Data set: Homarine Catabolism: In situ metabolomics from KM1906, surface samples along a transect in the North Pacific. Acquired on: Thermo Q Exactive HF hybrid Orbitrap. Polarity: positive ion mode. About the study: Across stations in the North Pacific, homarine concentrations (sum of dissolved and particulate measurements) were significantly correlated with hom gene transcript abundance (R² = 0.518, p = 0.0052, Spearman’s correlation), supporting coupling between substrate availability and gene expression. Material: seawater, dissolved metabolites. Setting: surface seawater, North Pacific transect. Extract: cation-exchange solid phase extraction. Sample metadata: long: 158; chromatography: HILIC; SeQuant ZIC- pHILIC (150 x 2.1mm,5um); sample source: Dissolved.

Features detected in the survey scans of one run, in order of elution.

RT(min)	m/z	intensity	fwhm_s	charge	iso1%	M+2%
1.76	237.197	5.3e4	15	-	-	-
1.76	172.146	4.5e4	7	-	-	-
1.76	237.149	4.5e4	16	-	-	-
1.76	239.164	3.8e4	21	-	-	-
1.76	235.081	3.8e4	15	-	-	-
1.76	227.165	3.8e4	22	-	-	-
1.76	133.101	3.7e4	27	-	-	-
1.76	288.217	3.5e4	17	-	-	-
1.76	232.191	3.4e4	19	-	-	-
1.76	182.081	3.0e4	7	-	-	-
1.76	123.044	2.7e4	6	-	-	-
1.76	201.112	2.4e4	12	-	-	-
1.78	274.202	6.6e4	17	-	-	-
1.78	204.102	6.4e4	9	-	-	-
1.78	165.091	5.8e4	19	-	-	-
1.78	105.070	5.5e4	22	-	-	-
1.78	137.096	5.5e4	19	-	-	-
1.78	254.223	3.6e4	6	-	-	-
1.78	157.170	3.6e4	18	-	-	-
1.78	197.118	3.5e4	18	-	-	-
1.78	268.155	3.0e4	6	-	-	-
1.78	84.058	2.9e4	16	-	-	-
1.78	151.076	2.5e4	23	-	-	-
1.78	152.071	2.3e4	9	-	-	-
1.78	304.249	2.2e4	12	-	-	-
1.80	150.092	6.3e4	17	-	-	-
1.80	237.170	6.1e4	9	-	-	-
1.80	105.045	4.3e4	99	-	-	-
1.80	177.128	3.5e4	12	-	-	-
1.80	124.112	3.2e4	37	-	-	-
1.80	217.191	3.2e4	13	-	-	-
1.80	388.212	2.7e4	15	-	-	-
1.80	175.076	2.6e4	6	-	-	-
1.81	290.269	6.0e4	35	-	-	-
1.81	300.170	4.1e4	9	-	-	-
1.81	208.133	3.4e4	10	-	-	-
1.81	243.244	3.3e4	10	-	-	-
1.81	286.213	3.2e4	38	-	-	-
1.81	208.170	3.2e4	22	-	-	-
1.81	242.223	3.0e4	10	-	-	-
1.81	173.117	2.9e4	9	-	-	-
1.81	91.051	2.4e4	4	-	-	-
1.83	86.097	6.0e4	11	-	-	-
1.83	379.332	5.5e4	5	-	-	-
1.83	176.107	4.7e4	14	-	-	-
1.83	135.117	3.4e4	29	-	-	-
1.83	167.143	3.1e4	6	-	-	-
1.83	222.149	3.1e4	15	-	-	-
1.83	99.081	3.0e4	15	-	-	-
1.83	203.062	2.9e4	7	-	-	-
1.83	169.134	2.9e4	8	-	-	-
1.83	264.160	2.3e4	14	-	-	-
1.83	209.139	2.3e4	4	-	-	-
1.84	179.092	6.6e4	5	-	-	-
1.84	286.157	3.8e4	12	-	-	-
1.84	536.166	3.8e4	14	-	-	-
1.84	332.186	3.2e4	41	-	-	-
1.84	134.097	2.5e4	9	-	-	-
1.84	384.146	2.4e4	4	-	-	-
1.84	221.075	2.0e4	5	-	-	-
1.84	213.094	1.8e4	11	-	-	-
1.86	158.097	4.3e4	11	-	-	-
1.86	227.346	3.7e4	18	-	-	-
1.86	165.103	3.4e4	9	-	-	-
1.86	318.239	3.2e4	12	-	-	-
1.86	72.045	2.7e4	10	-	-	-
1.86	215.165	2.7e4	7	-	-	-
1.86	183.522	2.7e4	6	-	-	-
1.86	318.028	2.6e4	16	-	-	-
1.86	238.181	2.6e4	7	-	-	-
1.86	331.215	2.5e4	7	-	-	-
1.86	256.166	2.5e4	14	-	-	-
1.86	190.123	2.4e4	9	-	-	-
1.86	164.071	2.2e4	5	-	-	-
1.86	126.128	2.1e4	11	-	-	-
1.87	166.123	6.3e4	14	-	-	-
1.87	195.092	5.2e4	12	-	-	-
1.87	302.185	4.8e4	9	-	-	-
1.87	127.076	4.3e4	28	-	-	-
1.87	223.154	4.1e4	14	-	-	-
1.87	210.149	3.5e4	13	-	-	-
1.87	314.181	3.4e4	5	-	-	-
1.87	273.254	2.8e4	32	-	-	-
1.87	161.060	2.2e4	5	-	-	-
1.89	159.113	5.9e4	5	-	-	-
1.89	143.126	4.7e4	9	-	-	-
1.89	133.084	4.1e4	10	-	-	-
1.89	81.071	3.5e4	27	-	-	-
1.89	147.081	3.3e4	25	-	-	-
1.89	103.076	3.2e4	7	-	-	-
1.89	314.148	2.1e4	20	-	-	-
1.90	348.249	6.4e4	11	-	-	-
1.90	172.076	5.0e4	6	-	-	-
1.90	342.108	4.1e4	38	-	-	-
1.90	105.045	4.1e4	9	-	-	-
1.90	324.167	3.9e4	9	-	-	-
1.90	187.133	3.0e4	7	-	-	-
1.90	327.202	2.9e4	7	-	-	-
1.90	183.149	2.6e4	6	-	-	-
1.90	196.134	2.2e4	14	-	-	-
1.90	343.215	2.2e4	14	-	-	-
1.92	144.081	5.4e4	11	-	-	-
1.92	298.157	5.2e4	13	-	-	-
1.92	133.087	5.1e4	6	-	-	-
1.92	150.113	2.7e4	5	-	-	-
1.92	137.108	1.9e4	8	-	-	-
1.93	156.081	4.6e4	10	-	-	-
1.93	324.217	3.0e4	24	-	-	-
1.93	84.058	2.5e4	7	-	-	-
1.93	343.154	1.9e4	5	-	-	-
1.93	111.117	1.9e4	4	-	-	-
1.95	121.029	5.6e4	7	-	-	-
1.95	196.155	4.5e4	6	-	-	-
1.95	299.163	2.7e4	10	-	-	-
1.95	109.077	2.7e4	43	-	-	-
1.95	220.097	2.5e4	10	-	-	-
1.95	216.123	2.1e4	7	-	-	-
1.96	168.102	6.3e4	9	-	-	-
1.96	225.110	3.7e4	10	-	-	-
1.96	270.155	3.1e4	7	-	-	-
1.96	186.953	2.0e4	10	-	-	-
1.96	199.054	1.6e4	10	-	-	-
1.98	283.176	6.4e4	8	-	-	-
1.98	154.087	5.6e4	11	-	-	-
1.98	209.139	4.0e4	5	-	-	-
1.98	108.045	3.7e4	11	-	-	-
1.98	229.155	3.3e4	13	-	-	-
1.98	126.055	2.9e4	5	-	-	-
1.98	165.139	2.3e4	10	-	-	-
1.98	169.134	1.6e4	10	-	-	-
1.98	166.050	1.5e4	5	-	-	-
2.01	150.085	2.9e4	10	-	-	-
2.01	131.086	2.7e4	11	-	-	-
2.01	208.133	2.4e4	11	-	-	-
2.01	212.033	2.3e4	14	-	-	-
2.01	285.148	2.2e4	8	-	-	-
2.01	137.060	2.2e4	4	-	-	-
2.01	225.135	1.7e4	9	-	-	-
2.03	220.155	6.0e4	11	-	-	-
2.03	85.065	5.1e4	12	-	-	-
2.03	144.928	3.0e4	20	-	-	-
2.03	211.087	2.7e4	8	-	-	-
2.03	84.058	2.6e4	9	-	-	-
2.03	260.186	2.6e4	13	-	-	-
2.03	199.144	2.5e4	17	-	-	-
2.03	197.118	2.2e4	10	-	-	-
2.03	355.369	2.0e4	20	-	-	-
2.03	438.380	1.8e4	11	-	-	-
2.03	96.056	1.7e4	8	-	-	-
2.04	111.045	5.5e4	6	-	-	-
2.04	343.296	5.3e4	23	-	-	-
2.04	183.150	2.0e4	9	-	-	-
2.06	138.085	2.2e4	6	-	-	-
2.06	475.298	2.0e4	9	-	-	-
2.07	142.087	5.8e4	31	-	-	-
2.07	250.087	4.1e4	9	-	-	-
2.07	191.092	3.2e4	6	-	-	-
2.07	155.071	2.2e4	17	-	-	-
2.07	388.212	2.1e4	19	-	-	-
2.07	165.103	2.0e4	7	-	-	-
2.07	371.328	2.0e4	8	-	-	-
2.07	338.057	1.9e4	16	-	-	-
2.07	304.249	1.9e4	16	-	-	-
2.07	428.276	1.8e4	12	-	-	-
2.07	68.050	1.6e4	9	-	-	-
2.09	127.039	5.7e4	6	-	-	-
2.09	289.122	5.1e4	6	-	-	-
2.09	185.129	3.8e4	12	-	-	-
2.09	157.084	3.5e4	10	-	-	-
2.09	153.103	2.3e4	22	-	-	-
2.11	513.135	6.4e4	6	-	-	-
2.11	141.102	4.3e4	8	-	-	-
2.11	145.076	2.3e4	11	-	-	-
2.11	227.340	2.2e4	57	-	-	-
2.11	296.141	2.1e4	7	-	-	-
2.11	278.196	1.9e4	5	-	-	-
2.11	218.176	1.9e4	5	-	-	-
2.11	60.058	1.8e4	11	-	-	-
2.11	150.128	1.8e4	6	-	-	-
2.12	466.983	5.3e4	6	-	-	-
2.12	182.139	4.9e4	6	-	-	-
2.12	240.181	4.7e4	6	-	-	-
2.12	160.133	3.4e4	37	-	-	-
2.12	344.208	3.3e4	9	-	-	-
2.12	136.112	2.9e4	11	-	-	-
2.12	166.050	2.4e4	6	-	-	-
2.12	256.202	2.3e4	5	-	-	-
2.12	356.280	2.0e4	13	-	-	-
2.12	264.160	1.9e4	11	-	-	-
2.12	126.128	1.7e4	7	-	-	-
2.14	128.071	2.7e4	7	-	-	-
2.14	177.112	2.4e4	7	-	-	-
2.14	360.181	2.3e4	9	-	-	-
2.14	189.149	1.8e4	5	-	-	-
2.15	115.089	6.6e4	6	-	-	-
2.15	286.118	4.4e4	115	-	-	-
2.15	275.233	4.2e4	7	-	-	-
2.15	143.118	4.1e4	7	-	-	-
2.15	184.097	3.8e4	13	-	-	-
2.15	113.079	3.8e4	7	-	-	-
2.15	312.230	3.7e4	14	-	-	-
2.15	160.076	3.2e4	12	-	-	-
2.15	131.163	2.1e4	19	-	-	-
2.15	151.087	2.0e4	11	-	-	-
2.17	200.165	6.1e4	9	-	-	-
2.17	284.979	2.6e4	8	-	-	-
2.17	181.098	2.3e4	13	-	-	-
2.17	302.306	1.7e4	6	-	-	-
2.18	137.108	2.3e4	43	-	-	-
2.18	167.118	2.2e4	7	-	-	-
2.20	171.102	6.6e4	12	-	-	-
2.20	181.026	6.4e4	5	-	-	-
2.20	129.103	3.0e4	43	-	-	-
2.20	140.071	2.7e4	19	-	-	-
2.20	60.058	2.2e4	22	-	-	-
2.20	211.077	2.1e4	4	-	-	-
2.21	182.154	5.9e4	8	-	-	-
2.21	234.170	5.5e4	7	-	-	-
2.21	131.061	4.7e4	7	-	-	-
2.21	269.959	2.7e4	4	-	-	-
2.23	172.076	6.5e4	6	-	-	-
2.23	210.107	6.2e4	4	-	-	-
2.23	230.970	6.2e4	5	-	-	-
2.23	271.997	6.1e4	5	-	-	-
2.23	225.135	5.5e4	4	-	-	-
2.23	254.046	5.2e4	4	-	-	-
2.23	139.087	4.9e4	8	-	-	-
2.23	154.050	3.8e4	9	-	-	-
2.23	195.088	3.6e4	20	-	-	-
2.23	347.181	3.3e4	7	-	-	-
2.23	169.098	3.1e4	9	-	-	-
2.23	236.186	2.6e4	4	-	-	-
2.23	307.118	2.5e4	4	-	-	-
2.23	262.144	2.1e4	29	-	-	-
2.23	304.176	2.1e4	30	-	-	-
2.23	316.165	2.0e4	18	-	-	-
2.23	106.066	1.8e4	40	-	-	-
2.25	141.091	6.7e4	4	-	-	-
2.25	227.139	6.6e4	5	-	-	-
2.25	183.102	6.2e4	11	-	-	-
2.25	266.082	5.9e4	11	-	-	-
2.25	133.086	5.6e4	7	-	-	-
2.25	421.093	5.3e4	4	-	-	-
2.25	264.181	5.2e4	6	-	-	-
2.25	197.129	5.1e4	5	-	-	-
2.25	198.113	4.9e4	8	-	-	-
2.25	229.119	4.6e4	5	-	-	-
2.25	198.055	4.4e4	6	-	-	-
2.25	182.082	4.3e4	5	-	-	-
2.25	193.134	4.2e4	7	-	-	-
2.25	170.154	3.9e4	6	-	-	-
2.25	183.113	3.7e4	9	-	-	-
2.25	211.108	3.6e4	20	-	-	-
2.25	167.082	3.4e4	8	-	-	-
2.25	245.150	3.4e4	6	-	-	-
2.25	137.071	3.3e4	7	-	-	-
2.25	178.087	3.3e4	9	-	-	-
2.25	165.091	3.3e4	10	-	-	-
2.25	306.182	3.2e4	5	-	-	-
2.25	195.113	3.1e4	8	-	-	-
2.25	216.123	3.1e4	10	-	-	-
2.25	244.264	3.0e4	57	-	-	-
2.25	196.097	2.8e4	16	-	-	-
2.25	212.128	2.7e4	7	-	-	-
2.25	224.129	2.5e4	5	-	-	-
2.25	192.102	2.4e4	8	-	-	-
2.25	210.113	2.4e4	15	-	-	-
2.25	222.113	2.2e4	24	-	-	-
2.25	183.150	2.1e4	52	-	-	-
2.25	258.280	2.0e4	13	-	-	-
2.25	208.097	1.9e4	7	-	-	-
2.25	169.134	1.8e4	8	-	-	-
2.25	164.071	1.8e4	19	-	-	-
2.25	126.055	1.6e4	10	-	-	-
2.26	202.144	6.4e4	6	-	-	-
2.26	152.071	5.9e4	7	-	-	-
2.26	157.086	5.7e4	4	-	-	-
2.26	204.124	5.7e4	5	-	-	-
2.26	256.166	5.6e4	5	-	-	-
2.26	187.097	4.8e4	4	-	-	-
2.26	191.084	4.6e4	7	-	-	-
2.26	315.159	4.6e4	5	-	-	-
2.26	158.081	4.5e4	24	-	-	-
2.26	83.050	4.2e4	6	-	-	-
2.26	276.158	3.8e4	6	-	-	-
2.26	128.071	3.3e4	7	-	-	-
2.26	316.285	3.2e4	6	-	-	-
2.26	280.165	2.9e4	6	-	-	-
2.26	117.111	2.8e4	50	-	-	-
2.26	125.082	2.8e4	26	-	-	-
2.26	241.105	2.6e4	8	-	-	-
2.26	129.091	2.6e4	20	-	-	-
2.26	157.097	2.5e4	79	-	-	-
2.26	209.129	2.3e4	6	-	-	-
2.26	225.124	2.2e4	15	-	-	-
2.26	374.232	2.1e4	4	-	-	-
2.26	113.071	1.8e4	38	-	-	-
2.26	153.077	1.6e4	63	-	-	-
2.28	328.165	4.5e4	7	-	-	-
2.28	173.129	3.0e4	29	-	-	-
2.28	191.111	2.8e4	43	-	-	-
2.28	189.066	2.8e4	12	-	-	-
2.28	330.264	2.4e4	11	-	-	-
2.28	138.085	2.2e4	14	-	-	-
2.28	156.991	2.2e4	198	-	-	-
2.28	226.211	2.1e4	24	-	-	-
2.29	91.030	6.6e4	459	-	-	-
2.29	288.113	1.7e4	27	-	-	-
2.31	104.108	1.7e4	90	-	-	-
2.31	226.108	1.5e4	7	-	-	-
2.31	213.094	1.5e4	12	-	-	-
2.32	139.018	5.6e4	32	-	-	-
2.32	329.280	3.7e4	48	-	-	-
2.32	166.050	2.7e4	18	-	-	-
2.32	218.937	2.6e4	16	-	-	-
2.32	122.024	2.5e4	14	-	-	-
2.32	234.918	2.4e4	29	-	-	-
2.32	384.146	1.9e4	33	-	-	-
2.32	243.055	1.9e4	20	-	-	-
2.32	314.148	1.8e4	37	-	-	-
2.34	97.992	3.1e4	22	-	-	-
2.34	168.946	2.6e4	18	-	-	-
2.34	256.059	2.2e4	29	-	-	-
2.34	132.122	2.1e4	71	-	-	-
2.34	140.959	1.8e4	23	-	-	-
2.34	180.045	1.5e4	9	-	-	-
2.35	278.904	3.3e4	31	-	-	-
2.35	251.223	1.8e4	25	-	-	-
2.35	184.109	1.6e4	14	-	-	-
2.37	144.928	3.8e4	36	-	-	-
2.37	212.033	3.0e4	31	-	-	-
2.37	356.881	1.9e4	27	-	-	-
2.37	166.975	1.8e4	28	-	-	-
2.37	145.097	1.7e4	23	-	-	-
2.37	123.041	1.6e4	23	-	-	-
2.38	153.128	1.6e4	9	-	-	-
2.38	243.207	1.6e4	7	-	-	-
2.40	134.090	2.1e4	23	-	-	-
2.40	240.919	1.7e4	17	-	-	-
2.40	159.066	1.6e4	9	-	-	-
2.40	128.144	1.4e4	15	-	-	-
2.42	208.181	1.8e4	34	-	-	-
2.43	97.048	3.4e4	9	-	-	-
2.43	126.128	2.2e4	113	-	-	-
2.43	339.088	2.2e4	16	-	-	-
2.43	78.956	1.8e4	20	-	-	-
2.45	187.051	1.9e4	33	-	-	-
2.45	173.071	1.5e4	16	-	-	-
2.45	300.885	1.5e4	29	-	-	-
2.48	99.092	5.8e4	75	-	-	-
2.48	358.236	3.2e4	28	-	-	-
2.48	72.045	2.6e4	15	-	-	-
2.48	261.144	1.6e4	6	-	-	-
2.48	189.149	1.5e4	6	-	-	-
2.48	150.128	1.4e4	10	-	-	-
2.51	353.937	3.9e4	34	-	-	-
2.52	356.280	1.4e4	14	-	-	-
2.54	84.045	2.0e4	28	-	-	-
2.54	401.888	2.0e4	148	-	-	-
2.54	202.217	1.6e4	8	-	-	-
2.54	268.155	1.4e4	17	-	-	-
2.54	428.276	1.4e4	7	-	-	-
2.54	65.027	1.4e4	10	-	-	-
2.56	162.033	1.4e4	13	-	-	-
2.59	193.102	2.3e4	51	-	-	-
2.61	73.040	1.6e4	10	-	-	-
2.61	149.014	1.6e4	15	-	-	-
2.62	162.985	1.5e4	20	-	-	-
2.62	259.170	1.5e4	6	-	-	-
2.64	316.197	1.7e4	9	-	-	-
2.65	100.040	1.8e4	22	-	-	-
2.65	140.082	1.6e4	14	-	-	-
2.65	120.081	1.4e4	21	-	-	-
2.67	304.249	1.9e4	33	-	-	-
2.67	95.019	1.4e4	10	-	-	-
2.68	313.178	3.3e4	39	-	-	-
2.71	191.128	1.8e4	23	-	-	-
2.71	101.116	1.5e4	15	-	-	-
2.71	366.374	1.4e4	6	-	-	-
2.73	124.097	3.1e4	13	-	-	-
2.73	227.201	1.7e4	33	-	-	-
2.73	93.071	1.6e4	26	-	-	-
2.73	160.023	1.4e4	21	-	-	-
2.74	131.090	1.9e4	34	-	-	-
2.74	198.149	1.7e4	29	-	-	-
2.74	80.949	1.6e4	17	-	-	-
2.74	262.144	1.5e4	17	-	-	-
2.74	210.029	1.5e4	14	-	-	-
2.74	216.123	1.4e4	18	-	-	-
2.76	185.118	1.6e4	13	-	-	-
2.76	304.176	1.5e4	14	-	-	-
2.78	138.055	4.3e4	60	-	-	-
2.78	709.516	2.0e4	46	-	-	-
2.79	208.191	1.4e4	25	-	-	-
2.84	197.022	1.8e4	27	-	-	-
2.86	399.892	2.3e4	87	-	-	-
2.86	334.311	1.7e4	13	-	-	-
2.86	251.985	1.5e4	42	-	-	-
2.87	366.374	1.5e4	10	-	-	-
2.89	107.061	4.6e4	16	-	-	-
